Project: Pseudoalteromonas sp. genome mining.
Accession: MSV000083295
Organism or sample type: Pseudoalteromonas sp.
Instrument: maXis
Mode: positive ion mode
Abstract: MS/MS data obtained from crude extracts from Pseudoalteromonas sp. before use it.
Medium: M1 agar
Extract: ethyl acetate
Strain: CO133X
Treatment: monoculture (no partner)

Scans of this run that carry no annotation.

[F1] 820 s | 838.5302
(124.0805, 33)  (133.0804, 45)  (151.0785, 100)  (152.0847, 27)  (157.1016, 28)  (177.1080, 35)  (209.1212, 44)  (279.1684, 28)  (554.3802, 28)  (836.5775, 45)

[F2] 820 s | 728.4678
(117.0882, 85)  (175.1313, 70)  (186.1263, 29)  (233.1737, 74)  (313.1957, 32)  (389.2589, 35)  (487.3211, 30)  (685.4323, 100)  (686.4382, 57)  (726.1518, 34)

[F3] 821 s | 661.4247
(157.1215, 55)  (177.0838, 55)  (337.2315, 52)  (395.7487, 25)  (495.2287, 25)  (551.3358, 56)  (640.3986, 23)  (644.7540, 23)  (659.4364, 100)  (659.7607, 86)

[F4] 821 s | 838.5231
(131.0844, 21)  (133.0838, 50)  (151.0828, 100)  (175.1055, 26)  (177.1065, 34)  (186.1186, 20)  (273.1924, 35)  (313.1963, 29)  (365.7492, 21)  (836.6028, 37)

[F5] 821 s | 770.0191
(124.0771, 93)  (147.0975, 98)  (201.1300, 78)  (205.1388, 70)  (230.1392, 100)  (331.2060, 89)  (467.2991, 64)  (621.4032, 68)  (737.5009, 73)  (766.5448, 77)

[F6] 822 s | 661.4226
(117.0913, 52)  (157.1204, 75)  (177.0888, 44)  (177.1163, 41)  (215.1672, 37)  (295.1819, 38)  (371.2442, 36)  (429.2871, 44)  (659.4421, 45)  (659.7674, 100)

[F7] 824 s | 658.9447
(117.0855, 18)  (157.1214, 100)  (177.0852, 27)  (206.1387, 38)  (215.1630, 40)  (273.1998, 22)  (295.1820, 23)  (337.2314, 25)  (447.3059, 22)  (619.4957, 17)

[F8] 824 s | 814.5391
(158.0910, 50)  (173.1540, 66)  (177.1117, 100)  (231.1917, 46)  (235.1531, 67)  (244.1635, 54)  (505.3475, 44)  (679.4518, 53)  (737.5167, 44)  (812.8119, 60)

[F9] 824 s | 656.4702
(99.0768, 14)  (157.1190, 100)  (158.1215, 18)  (215.1619, 35)  (273.2047, 19)  (371.2399, 18)  (619.4907, 26)  (619.5300, 17)  (654.7594, 48)  (656.4639, 15)

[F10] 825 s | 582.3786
(101.0698, 47)  (173.1495, 100)  (224.0595, 46)  (265.8078, 47)  (339.2363, 73)  (380.7520, 51)  (449.3178, 42)  (541.4285, 44)  (580.4236, 59)  (580.7050, 60)

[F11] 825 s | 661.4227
(157.1194, 100)  (177.0841, 81)  (265.1751, 52)  (295.1829, 90)  (337.2299, 39)  (383.2716, 54)  (429.2835, 58)  (640.4302, 39)  (659.4308, 55)  (659.7649, 54)

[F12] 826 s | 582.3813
(102.1274, 60)  (133.0871, 56)  (146.0614, 57)  (215.1308, 56)  (232.1870, 54)  (339.2385, 100)  (447.2847, 56)  (501.3122, 56)  (539.2761, 53)  (580.4989, 60)

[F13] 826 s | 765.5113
(102.1264, 31)  (371.2383, 17)  (545.3539, 33)  (728.5040, 17)  (729.0057, 27)  (761.5135, 27)  (761.7694, 16)  (762.0042, 18)  (762.5103, 16)  (763.5277, 100)

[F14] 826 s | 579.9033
(208.2146, 33)  (259.1049, 37)  (294.2643, 36)  (298.3096, 35)  (327.1863, 34)  (329.1976, 36)  (339.2427, 100)  (486.3272, 38)  (487.3321, 34)  (577.3525, 45)

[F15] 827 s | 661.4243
(157.1199, 100)  (177.0860, 55)  (265.1764, 58)  (295.1861, 75)  (337.2314, 45)  (383.2711, 35)  (429.2810, 34)  (455.3255, 30)  (659.4308, 68)  (659.7610, 30)

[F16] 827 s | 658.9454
(117.0915, 17)  (157.1208, 100)  (177.0835, 35)  (215.1622, 42)  (295.1851, 36)  (337.2343, 31)  (383.2730, 29)  (411.2644, 17)  (429.2776, 28)  (619.4761, 21)

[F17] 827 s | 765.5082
(102.1270, 20)  (233.1886, 17)  (545.3560, 43)  (546.3625, 45)  (728.4976, 23)  (729.0128, 38)  (762.0247, 53)  (762.2495, 24)  (762.5034, 33)  (763.5340, 100)

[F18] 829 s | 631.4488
(177.0861, 100)  (178.0859, 9)  (193.1164, 44)  (223.1264, 22)  (265.1765, 26)  (295.1863, 46)  (337.2336, 43)  (367.2423, 10)  (383.2795, 19)  (455.3361, 24)

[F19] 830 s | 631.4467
(177.0852, 100)  (178.0895, 7)  (193.1159, 46)  (223.1273, 11)  (265.1743, 27)  (295.1856, 33)  (296.1885, 7)  (337.2318, 33)  (383.2790, 8)  (455.3327, 17)

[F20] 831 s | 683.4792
(166.0926, 59)  (221.0836, 71)  (225.0461, 92)  (239.0927, 44)  (341.0216, 84)  (355.0730, 53)  (359.0121, 48)  (429.0858, 52)  (608.3809, 46)  (681.2764, 100)

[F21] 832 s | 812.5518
(169.1911, 35)  (173.1535, 100)  (185.1345, 71)  (215.1193, 35)  (231.1868, 55)  (289.2365, 49)  (371.7354, 39)  (409.2598, 44)  (808.5693, 48)  (810.6242, 37)

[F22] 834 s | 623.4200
(393.9803, 30)  (395.9615, 37)  (477.9937, 37)  (540.0034, 100)  (549.3664, 61)  (550.3671, 32)  (558.0254, 30)  (600.7211, 27)  (620.4883, 31)  (621.3568, 37)

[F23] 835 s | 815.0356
(115.1120, 92)  (173.1510, 87)  (409.2547, 64)  (447.2874, 66)  (496.3362, 54)  (811.5309, 93)  (812.5367, 100)  (812.6050, 57)  (812.7959, 71)  (813.5284, 72)

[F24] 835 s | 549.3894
(107.0850, 32)  (253.1332, 25)  (295.1794, 100)  (297.1784, 25)  (381.1390, 28)  (507.3551, 44)  (508.3659, 47)  (547.2849, 23)  (547.3381, 43)  (547.6768, 30)

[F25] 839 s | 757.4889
(186.1217, 100)  (223.0614, 36)  (251.1249, 36)  (409.2544, 74)  (496.3316, 84)  (525.3343, 35)  (554.3807, 34)  (754.2650, 40)  (754.5038, 47)  (755.5148, 59)

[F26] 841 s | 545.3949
(231.0607, 8)  (270.8475, 8)  (271.2270, 10)  (291.1913, 100)  (292.1982, 21)  (401.7936, 11)  (496.3419, 9)  (542.4163, 8)  (542.4832, 11)  (543.3856, 16)

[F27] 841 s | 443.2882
(118.1163, 100)  (187.1489, 68)  (221.1213, 75)  (251.0313, 78)  (257.0910, 57)  (285.1878, 62)  (325.3634, 57)  (418.2584, 61)  (425.2838, 55)  (441.3115, 88)

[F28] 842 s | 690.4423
(215.1412, 21)  (230.1614, 21)  (315.0290, 21)  (438.2886, 23)  (615.4614, 28)  (647.3726, 22)  (651.4458, 22)  (679.4701, 21)  (687.4297, 43)  (688.7790, 100)

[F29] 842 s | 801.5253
(225.1100, 38)  (409.2681, 53)  (438.2858, 39)  (784.5261, 58)  (797.5257, 100)  (798.0397, 40)  (798.5377, 80)  (799.3990, 55)  (799.5972, 48)  (799.8742, 43)

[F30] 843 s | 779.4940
(144.0790, 67)  (175.1291, 100)  (279.8947, 66)  (357.8802, 67)  (371.0992, 81)  (389.2505, 73)  (409.2733, 67)  (505.3285, 73)  (761.5036, 84)  (777.4994, 91)

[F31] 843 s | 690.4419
(157.1185, 22)  (409.2643, 27)  (429.2783, 35)  (430.2791, 21)  (505.3285, 24)  (647.3602, 22)  (687.4003, 27)  (687.4576, 27)  (688.4347, 50)  (688.7802, 100)

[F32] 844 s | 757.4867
(117.0877, 76)  (175.1305, 86)  (186.1232, 78)  (197.0768, 100)  (244.1600, 79)  (291.2107, 83)  (313.2023, 71)  (670.4563, 100)  (739.9893, 59)  (755.5019, 77)

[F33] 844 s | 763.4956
(101.0669, 53)  (186.1188, 41)  (380.2462, 41)  (409.7601, 58)  (746.9976, 44)  (747.2514, 61)  (759.5160, 42)  (761.2374, 46)  (761.4890, 56)  (761.7587, 100)

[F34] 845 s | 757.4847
(117.0898, 100)  (157.0976, 36)  (175.1288, 66)  (233.1738, 49)  (291.2162, 41)  (331.2080, 35)  (380.2559, 34)  (467.3101, 49)  (505.3290, 40)  (755.5184, 72)

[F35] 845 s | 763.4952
(101.0699, 16)  (173.0989, 18)  (252.0301, 16)  (458.3058, 18)  (746.9982, 19)  (750.7419, 18)  (751.2396, 17)  (760.5409, 17)  (761.5070, 76)  (761.7582, 100)

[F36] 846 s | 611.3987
(123.1155, 62)  (342.2249, 60)  (362.0400, 58)  (505.3304, 56)  (523.3846, 57)  (554.3987, 61)  (586.0633, 57)  (608.1575, 82)  (608.4132, 100)  (609.1564, 58)

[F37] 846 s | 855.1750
(223.0620, 62)  (300.0538, 64)  (342.0153, 72)  (355.0686, 71)  (357.0669, 97)  (823.5595, 66)  (852.8323, 93)  (853.0746, 61)  (853.2496, 68)  (853.5622, 100)

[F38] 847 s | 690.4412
(115.0712, 34)  (157.1198, 63)  (177.1195, 33)  (215.1610, 46)  (429.2931, 50)  (670.4441, 34)  (687.4438, 39)  (687.5005, 46)  (688.4771, 35)  (688.7855, 100)

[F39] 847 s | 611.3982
(166.0818, 42)  (166.1057, 42)  (174.1489, 40)  (243.1851, 48)  (607.9353, 58)  (608.4023, 40)  (608.4678, 86)  (609.1677, 57)  (609.3878, 48)  (609.4706, 100)

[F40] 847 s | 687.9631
(115.0739, 21)  (157.1192, 34)  (581.4507, 16)  (621.4463, 16)  (675.4609, 17)  (684.9820, 18)  (685.4384, 100)  (685.7035, 28)  (686.1945, 15)  (686.4443, 81)

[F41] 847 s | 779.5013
(161.1230, 8)  (223.0656, 8)  (253.1564, 8)  (454.9795, 8)  (641.4433, 8)  (761.5342, 7)  (761.7594, 19)  (762.2651, 9)  (776.2778, 12)  (777.5742, 100)

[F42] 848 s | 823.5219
(763.5267, 34)  (764.5355, 14)  (765.5557, 16)  (783.7634, 12)  (803.2194, 11)  (819.5647, 11)  (819.8055, 13)  (820.3300, 17)  (821.0593, 11)  (821.5986, 100)

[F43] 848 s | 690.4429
(157.1188, 41)  (206.1406, 49)  (215.1646, 69)  (487.3228, 35)  (687.4998, 69)  (688.4464, 31)  (688.7869, 100)

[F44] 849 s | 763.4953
(173.0910, 19)  (226.9494, 25)  (257.0769, 31)  (272.1000, 23)  (351.2239, 19)  (740.8214, 19)  (750.5138, 26)  (759.5369, 47)  (761.5089, 68)  (761.7667, 100)

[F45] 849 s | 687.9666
(157.1222, 50)  (206.1394, 23)  (487.3198, 19)  (664.7734, 19)  (684.9622, 33)  (685.2081, 49)  (685.4439, 100)  (685.7086, 24)  (685.9611, 20)  (686.4338, 52)

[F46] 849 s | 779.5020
(186.1197, 5)  (216.9160, 5)  (388.7404, 4)  (507.3414, 3)  (524.3486, 4)  (761.4927, 4)  (761.7451, 6)  (762.5156, 5)  (776.0217, 3)  (777.5700, 100)

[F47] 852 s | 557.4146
(158.9612, 90)  (216.9185, 100)  (218.9194, 43)  (226.9509, 93)  (423.1299, 26)  (429.2667, 18)  (515.1963, 19)  (542.0152, 19)  (554.8792, 30)  (555.4606, 23)

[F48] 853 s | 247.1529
(120.0776, 7)  (124.0846, 100)  (125.0902, 7)  (148.0846, 29)  (165.1078, 7)  (179.1122, 5)  (186.0966, 5)  (187.1173, 6)  (245.0975, 5)  (245.1726, 12)

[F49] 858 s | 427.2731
(167.1044, 21)  (279.1695, 24)  (280.1523, 49)  (298.1652, 100)  (336.2265, 53)  (381.2828, 98)  (382.2305, 51)  (382.2738, 32)  (383.2720, 18)  (409.2804, 22)

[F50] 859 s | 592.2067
(505.2021, 14)  (523.2104, 31)  (524.2106, 15)  (533.1924, 36)  (551.2043, 100)  (552.2045, 27)  (553.2008, 34)  (569.2144, 53)  (570.2148, 16)  (571.2158, 16)

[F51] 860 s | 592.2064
(523.2061, 41)  (533.1926, 51)  (534.1916, 25)  (535.1905, 21)  (551.2055, 100)  (552.2041, 43)  (553.1993, 41)  (569.2140, 62)  (570.2090, 20)  (571.2085, 18)

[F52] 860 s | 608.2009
(384.1031, 26)  (539.2054, 20)  (549.1899, 33)  (550.1904, 23)  (567.1998, 100)  (569.2038, 43)  (585.2130, 50)  (586.2166, 32)  (587.1989, 26)  (606.4779, 21)

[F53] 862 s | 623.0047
(333.9424, 12)  (393.9677, 28)  (413.9753, 16)  (415.9755, 12)  (455.9855, 18)  (475.9881, 15)  (477.9858, 34)  (540.0041, 100)  (541.0247, 10)  (558.0148, 35)

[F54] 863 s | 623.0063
(289.9394, 11)  (331.9549, 12)  (393.9694, 19)  (413.9727, 15)  (415.9730, 15)  (455.9864, 23)  (475.9920, 20)  (477.9872, 40)  (540.0056, 100)  (558.0187, 39)

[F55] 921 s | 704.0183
(277.0000, 9)  (464.2238, 7)  (513.7593, 7)  (520.2325, 8)  (542.6290, 8)  (593.0643, 8)  (601.9983, 10)  (622.0251, 11)  (644.0151, 100)  (645.0169, 8)

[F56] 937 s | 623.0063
(331.9528, 14)  (393.9679, 29)  (413.9753, 16)  (415.9713, 15)  (455.9853, 18)  (475.9945, 28)  (477.9891, 39)  (540.0059, 100)  (541.0065, 14)  (558.0173, 36)

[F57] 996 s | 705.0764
(319.8785, 9)  (496.8665, 7)  (573.1320, 7)  (602.0283, 9)  (604.8414, 7)  (606.9641, 6)  (622.0269, 27)  (644.0105, 100)  (644.9745, 7)  (645.0187, 13)

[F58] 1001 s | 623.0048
(331.9501, 12)  (351.9585, 13)  (393.9687, 24)  (413.9761, 17)  (415.9721, 13)  (455.9867, 20)  (475.9917, 23)  (477.9892, 40)  (540.0052, 100)  (558.0153, 34)

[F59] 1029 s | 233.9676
(130.9212, 55)  (132.9391, 61)  (148.9343, 37)  (158.9290, 57)  (166.9447, 100)  (180.9220, 38)  (184.9552, 63)  (194.9353, 56)  (203.9368, 31)  (212.9509, 43)

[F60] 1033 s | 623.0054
(331.9524, 13)  (393.9693, 25)  (413.9742, 15)  (415.9707, 15)  (455.9876, 22)  (475.9934, 26)  (477.9888, 42)  (540.0054, 100)  (541.0060, 15)  (558.0162, 33)

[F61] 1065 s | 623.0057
(331.9526, 13)  (393.9704, 31)  (413.9758, 16)  (415.9720, 16)  (455.9884, 20)  (475.9939, 31)  (477.9896, 42)  (540.0071, 100)  (541.0082, 12)  (558.0193, 28)

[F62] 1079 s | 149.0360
(103.0500, 8)  (103.9612, 5)  (104.9793, 9)  (115.0013, 66)  (115.9983, 9)  (116.9071, 5)  (121.0259, 8)  (122.0689, 7)  (133.0116, 100)  (134.0118, 18)

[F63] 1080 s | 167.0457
(114.9996, 14)  (133.0113, 81)  (133.0446, 2)  (134.0152, 12)  (135.0117, 4)  (149.0414, 17)  (151.0216, 100)  (152.0226, 19)  (153.0195, 7)  (156.9986, 3)

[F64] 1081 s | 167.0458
(104.9814, 6)  (130.9242, 9)  (132.9724, 5)  (133.0113, 85)  (134.0138, 27)  (135.0063, 7)  (149.0430, 13)  (150.0458, 10)  (151.0205, 100)  (152.0196, 21)

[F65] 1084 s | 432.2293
(125.0686, 21)  (137.0678, 100)  (138.0678, 11)  (182.1269, 59)  (221.1671, 29)  (249.1581, 32)  (266.2212, 11)  (387.1881, 15)  (388.1778, 16)  (389.1904, 16)

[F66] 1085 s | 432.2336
(109.0388, 9)  (125.0702, 9)  (137.0684, 100)  (182.1262, 48)  (221.1645, 10)  (249.1572, 19)  (313.2250, 7)  (327.1381, 8)  (387.1859, 22)  (388.1738, 8)

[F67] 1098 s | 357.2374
(107.9259, 9)  (110.0936, 29)  (119.0477, 9)  (125.1142, 8)  (136.0566, 9)  (136.1067, 11)  (183.1239, 11)  (210.2198, 100)  (211.2360, 13)  (320.2049, 9)

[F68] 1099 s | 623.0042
(331.9514, 13)  (393.9696, 25)  (413.9762, 19)  (415.9732, 18)  (455.9871, 22)  (475.9932, 25)  (477.9892, 43)  (540.0062, 100)  (541.0120, 10)  (558.0159, 37)

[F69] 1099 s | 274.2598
(95.0824, 10)  (106.0859, 16)  (134.9623, 8)  (143.0683, 8)  (144.0388, 9)  (177.0791, 7)  (230.2493, 21)  (256.2617, 100)  (257.2661, 12)  (272.1625, 12)

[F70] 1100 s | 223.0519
(103.0498, 22)  (125.1035, 19)  (132.0864, 16)  (132.9617, 18)  (176.1431, 18)  (191.0034, 41)  (205.1183, 17)  (207.0281, 100)  (208.0315, 30)  (210.0208, 21)

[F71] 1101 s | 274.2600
(129.0883, 28)  (154.0780, 23)  (230.2568, 23)  (238.1586, 31)  (254.1817, 25)  (254.2427, 65)  (256.1298, 23)  (256.2601, 100)  (257.2659, 53)  (272.1725, 40)

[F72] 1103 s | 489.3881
(145.0211, 8)  (229.0648, 8)  (259.9993, 9)  (302.9264, 8)  (304.8335, 8)  (388.1937, 9)  (426.3258, 8)  (444.3495, 100)  (445.3479, 56)  (469.0521, 8)

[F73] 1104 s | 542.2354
(251.1005, 21)  (262.1106, 24)  (307.1465, 31)  (361.1852, 22)  (378.1833, 24)  (389.2103, 100)  (405.2105, 55)  (406.2120, 71)  (407.2208, 22)  (423.2252, 47)

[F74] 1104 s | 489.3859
(97.0584, 6)  (159.0766, 6)  (196.1409, 6)  (303.0704, 5)  (305.1353, 6)  (426.3329, 7)  (444.3496, 100)  (445.3532, 27)  (446.3575, 12)  (471.3199, 5)

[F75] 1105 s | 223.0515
(115.9609, 21)  (143.9472, 21)  (149.0553, 19)  (162.0783, 23)  (178.1145, 20)  (187.9759, 20)  (190.9960, 50)  (207.0246, 100)  (208.0300, 80)  (209.0142, 46)

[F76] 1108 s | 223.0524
(137.9614, 14)  (167.9727, 13)  (179.0956, 13)  (190.9987, 44)  (200.9693, 18)  (204.1777, 18)  (207.0292, 100)  (208.0382, 27)  (209.0104, 62)  (211.0054, 14)

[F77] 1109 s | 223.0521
(118.0241, 10)  (130.9453, 14)  (167.1187, 15)  (191.0018, 26)  (191.9929, 11)  (204.1713, 22)  (207.0270, 100)  (207.1147, 11)  (208.0278, 38)  (209.0142, 37)

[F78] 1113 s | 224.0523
(103.0207, 10)  (109.0678, 12)  (133.0191, 12)  (140.9490, 11)  (155.9837, 10)  (180.9784, 17)  (190.9980, 93)  (207.0309, 100)  (209.0085, 54)  (210.0121, 17)

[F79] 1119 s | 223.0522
(97.0273, 7)  (140.9509, 11)  (179.0008, 8)  (190.9995, 96)  (191.9989, 23)  (196.9883, 6)  (207.0304, 100)  (208.0289, 25)  (209.0095, 73)  (210.0076, 11)

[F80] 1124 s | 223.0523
(162.9718, 9)  (189.0224, 9)  (190.9967, 82)  (191.9967, 23)  (192.9914, 16)  (207.0319, 100)  (208.0262, 14)  (209.0100, 93)  (210.0104, 9)  (223.0551, 9)

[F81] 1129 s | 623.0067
(331.9517, 14)  (393.9675, 30)  (413.9771, 15)  (415.9706, 13)  (455.9848, 22)  (475.9916, 27)  (477.9893, 42)  (540.0054, 100)  (541.0046, 16)  (558.0168, 32)

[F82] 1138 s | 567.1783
(167.0586, 24)  (221.1870, 28)  (255.1536, 36)  (282.2810, 39)  (309.3214, 24)  (310.3122, 28)  (324.2162, 29)  (477.2051, 100)  (478.2078, 43)  (564.3722, 43)

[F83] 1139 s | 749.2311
(124.0801, 55)  (125.0631, 33)  (183.1046, 31)  (190.1179, 72)  (197.7837, 38)  (369.2405, 34)  (452.1935, 31)  (659.2697, 100)  (679.4637, 38)  (683.1182, 32)

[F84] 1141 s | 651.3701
(117.0893, 9)  (239.1485, 9)  (335.2168, 9)  (413.3951, 13)  (434.3477, 8)  (549.1840, 8)  (606.8723, 9)  (615.4227, 100)  (616.4208, 58)  (648.3859, 9)

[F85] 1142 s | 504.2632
(202.0855, 15)  (207.1975, 24)  (213.1004, 36)  (238.1082, 28)  (339.2401, 100)  (340.2433, 21)  (356.1357, 15)  (440.2662, 15)  (468.2663, 24)  (469.2714, 18)

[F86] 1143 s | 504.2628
(148.0367, 10)  (202.0835, 21)  (213.0997, 8)  (311.2474, 9)  (339.2400, 100)  (340.2469, 17)  (356.1375, 7)  (468.2630, 13)  (486.2757, 6)  (487.2751, 7)

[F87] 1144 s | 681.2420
(102.0664, 34)  (124.0831, 28)  (168.1090, 33)  (177.1096, 29)  (287.1424, 23)  (591.2742, 100)  (591.3145, 53)  (592.2826, 29)  (593.2849, 26)  (635.2776, 28)

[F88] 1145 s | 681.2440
(117.0905, 65)  (136.0632, 28)  (173.0729, 31)  (288.1550, 31)  (447.2940, 44)  (590.2716, 30)  (591.2809, 95)  (635.2782, 38)  (636.2712, 29)  (679.4626, 100)

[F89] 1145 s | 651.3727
(117.0898, 8)  (124.0805, 7)  (197.0896, 7)  (203.0497, 8)  (248.0596, 9)  (304.1503, 10)  (413.3734, 12)  (615.4250, 100)  (615.5316, 7)  (616.4240, 47)

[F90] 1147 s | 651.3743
(139.1438, 7)  (190.1312, 7)  (321.2387, 9)  (334.1908, 7)  (336.2153, 8)  (427.7355, 7)  (615.4202, 100)  (616.3660, 7)  (616.4300, 41)  (648.5557, 8)

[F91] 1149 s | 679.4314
(102.0645, 36)  (103.1269, 25)  (117.0909, 25)  (124.0770, 29)  (177.1138, 26)  (183.1077, 31)  (224.2231, 22)  (335.2211, 40)  (386.0027, 25)  (677.4421, 100)

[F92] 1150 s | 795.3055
(115.0750, 71)  (133.0843, 44)  (190.1154, 51)  (339.2408, 52)  (533.2731, 43)  (679.4942, 44)  (705.3350, 100)  (706.3484, 61)  (737.4845, 54)  (749.3323, 53)

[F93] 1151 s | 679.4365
(102.0652, 27)  (117.0886, 22)  (146.0931, 28)  (177.1106, 26)  (193.0474, 16)  (203.0618, 18)  (229.0526, 15)  (309.0948, 16)  (627.2413, 14)  (677.4432, 100)

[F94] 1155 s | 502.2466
(202.0822, 4)  (223.0846, 12)  (224.0890, 9)  (225.0984, 3)  (272.0905, 5)  (328.1418, 31)  (329.1476, 7)  (356.1382, 100)  (357.1434, 21)  (466.2476, 5)

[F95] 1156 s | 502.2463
(223.0851, 10)  (224.0937, 15)  (328.1093, 5)  (328.1439, 20)  (329.1440, 9)  (356.1378, 100)  (357.1395, 19)  (358.1470, 4)  (466.2360, 6)  (485.3076, 5)

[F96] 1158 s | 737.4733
(102.0648, 45)  (117.0875, 93)  (168.1049, 49)  (177.1108, 45)  (233.1696, 51)  (351.2424, 43)  (554.3815, 39)  (563.3726, 42)  (621.4133, 53)  (735.4926, 100)

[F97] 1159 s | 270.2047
(126.0905, 10)  (140.1059, 25)  (150.0899, 8)  (167.1125, 18)  (168.1015, 16)  (207.1471, 10)  (208.1526, 9)  (225.1579, 100)  (226.1427, 35)  (228.9926, 9)

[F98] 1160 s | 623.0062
(331.9542, 10)  (393.9700, 22)  (413.9760, 17)  (415.9711, 13)  (455.9840, 19)  (475.9916, 28)  (477.9903, 39)  (540.0054, 100)  (541.0089, 14)  (558.0168, 39)

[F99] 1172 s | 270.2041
(111.0767, 6)  (140.1064, 11)  (157.0783, 7)  (167.1175, 21)  (168.1004, 25)  (169.1072, 9)  (207.1456, 8)  (225.1575, 100)  (226.1427, 29)  (230.1557, 5)

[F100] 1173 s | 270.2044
(112.0721, 9)  (140.1027, 21)  (167.1161, 16)  (168.1008, 34)  (169.0975, 8)  (179.1195, 9)  (207.1425, 27)  (225.1560, 100)  (226.1573, 13)  (227.1412, 9)

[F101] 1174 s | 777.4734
(124.0789, 97)  (146.0919, 45)  (175.1426, 41)  (197.0814, 100)  (198.1114, 37)  (233.1690, 61)  (505.3324, 60)  (554.3774, 38)  (563.3700, 39)  (621.4214, 49)

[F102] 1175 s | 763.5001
(102.0641, 100)  (146.0905, 73)  (389.2405, 75)  (447.2924, 76)  (467.3038, 61)  (505.3265, 58)  (517.3133, 54)  (563.3864, 96)  (622.4305, 67)  (679.4618, 81)

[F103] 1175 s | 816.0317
(117.0876, 100)  (168.1094, 49)  (175.1313, 94)  (186.1225, 80)  (233.1725, 80)  (679.4636, 63)  (737.4966, 41)  (779.5166, 57)  (795.5582, 43)  (813.5931, 55)

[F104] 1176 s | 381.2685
(112.0740, 33)  (126.0904, 24)  (180.0967, 13)  (206.1147, 11)  (225.1544, 12)  (234.1087, 44)  (291.1638, 54)  (336.2257, 100)  (365.2581, 16)  (379.2310, 14)

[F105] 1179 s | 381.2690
(112.0732, 44)  (194.0785, 16)  (225.1560, 24)  (234.1106, 42)  (263.1418, 16)  (279.1647, 20)  (291.1680, 71)  (293.1811, 16)  (336.2256, 100)  (337.2186, 20)

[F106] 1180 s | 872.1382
(102.0690, 91)  (195.1473, 56)  (561.0815, 51)  (577.5151, 58)  (583.2797, 81)  (621.4118, 52)  (641.9422, 50)  (679.4540, 53)  (853.5986, 100)  (869.7266, 66)

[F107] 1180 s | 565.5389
(281.2624, 9)  (281.2951, 13)  (282.2775, 100)  (283.2747, 37)  (299.3006, 18)  (309.3254, 14)  (310.3096, 98)  (311.3139, 15)  (322.3171, 7)  (327.3344, 23)

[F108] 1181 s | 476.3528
(120.0423, 100)  (121.0460, 12)  (225.0442, 8)  (237.1046, 7)  (294.1705, 6)  (414.1994, 8)  (432.2037, 21)  (434.1967, 9)  (440.3478, 7)  (458.3638, 10)

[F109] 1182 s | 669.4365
(115.0718, 64)  (115.1118, 93)  (117.0865, 74)  (146.0894, 63)  (173.1529, 100)  (233.1719, 97)  (447.2960, 69)  (647.5419, 98)  (667.4359, 64)  (667.7828, 60)

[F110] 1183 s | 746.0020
(133.0839, 47)  (146.0869, 35)  (157.1192, 100)  (168.1026, 37)  (175.1322, 46)  (215.1638, 36)  (221.1341, 33)  (233.1735, 42)  (447.2912, 36)  (737.5034, 32)

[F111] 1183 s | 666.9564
(117.0903, 42)  (144.0751, 35)  (173.1515, 100)  (177.1089, 28)  (214.1577, 23)  (371.2391, 29)  (505.3325, 25)  (563.3691, 32)  (621.4231, 33)  (663.4525, 23)

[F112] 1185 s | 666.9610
(117.0858, 55)  (133.0835, 33)  (173.1522, 100)  (175.1325, 33)  (185.1301, 49)  (429.2729, 38)  (447.2965, 32)  (563.3766, 46)  (621.4148, 35)  (622.0261, 32)

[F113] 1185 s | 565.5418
(281.2941, 25)  (282.2780, 100)  (283.2859, 10)  (299.3029, 30)  (309.3284, 15)  (310.3096, 96)  (311.3109, 23)  (327.3313, 12)  (328.3387, 7)  (545.4418, 12)

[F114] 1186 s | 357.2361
(97.0870, 6)  (136.1088, 53)  (137.1127, 13)  (207.1942, 23)  (246.1844, 27)  (247.1878, 7)  (311.2409, 11)  (339.2412, 100)  (340.2448, 27)  (341.2493, 9)

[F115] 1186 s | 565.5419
(281.2917, 20)  (282.2754, 100)  (283.2797, 15)  (299.3044, 23)  (309.3246, 14)  (310.3096, 61)  (311.3142, 20)  (312.3114, 6)  (327.3344, 14)  (328.3419, 5)

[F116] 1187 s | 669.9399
(117.0879, 46)  (173.1529, 100)  (214.1567, 39)  (233.1788, 56)  (273.1865, 36)  (466.3054, 37)  (591.2964, 33)  (622.0212, 43)  (641.4160, 40)  (667.4599, 67)

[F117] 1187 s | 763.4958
(117.0886, 67)  (124.0781, 79)  (146.0919, 44)  (168.1045, 84)  (225.0464, 53)  (525.8453, 50)  (563.3860, 73)  (621.4201, 100)  (679.4553, 67)  (761.8469, 49)

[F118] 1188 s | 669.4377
(115.1056, 51)  (117.0896, 37)  (173.1497, 100)  (231.1898, 50)  (233.1699, 42)  (447.2988, 38)  (505.3316, 46)  (621.4066, 39)  (647.5443, 61)  (667.6929, 38)
